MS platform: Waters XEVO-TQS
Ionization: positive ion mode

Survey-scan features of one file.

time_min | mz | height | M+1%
2.84 | 184.091 | 1.9e6 | -
2.84 | 218.013 | 1.7e6 | -
2.84 | 127.702 | 1.7e6 | -
2.86 | 121.878 | 3.3e6 | -
2.86 | 142.935 | 2.4e6 | -
2.86 | 129.686 | 1.7e6 | -
2.86 | 130.198 | 1.6e6 | -
2.86 | 202.460 | 1.5e6 | -
2.87 | 120.854 | 3.1e6 | -
2.87 | 146.392 | 2.1e6 | -
2.87 | 256.353 | 2.1e6 | -
2.87 | 191.451 | 2.0e6 | -
2.87 | 138.583 | 1.9e6 | -
2.87 | 120.918 | 1.9e6 | -
2.87 | 138.455 | 1.8e6 | -
2.87 | 194.652 | 1.7e6 | -
2.89 | 180.698 | 3.7e6 | -
2.89 | 176.026 | 3.3e6 | -
2.89 | 256.673 | 3.1e6 | -
2.89 | 142.615 | 2.4e6 | -
2.89 | 172.762 | 2.1e6 | -
2.89 | 131.543 | 2.0e6 | -
2.89 | 142.487 | 1.9e6 | -
2.89 | 138.327 | 1.6e6 | -
2.91 | 164.057 | 2.5e6 | -
2.91 | 138.839 | 2.5e6 | -
2.91 | 191.323 | 2.2e6 | -
2.91 | 125.078 | 2.1e6 | -
2.91 | 194.908 | 1.7e6 | -
2.92 | 121.814 | 2.6e6 | -
2.92 | 133.207 | 2.5e6 | -
2.92 | 127.766 | 2.1e6 | -
2.92 | 256.545 | 2.0e6 | -
2.92 | 177.882 | 1.6e6 | -
2.94 | 203.036 | 3.3e6 | -
2.94 | 175.322 | 2.6e6 | -
2.94 | 194.780 | 2.3e6 | -
2.94 | 133.911 | 2.0e6 | -
2.96 | 159.321 | 3.2e6 | -
2.96 | 183.899 | 2.5e6 | -
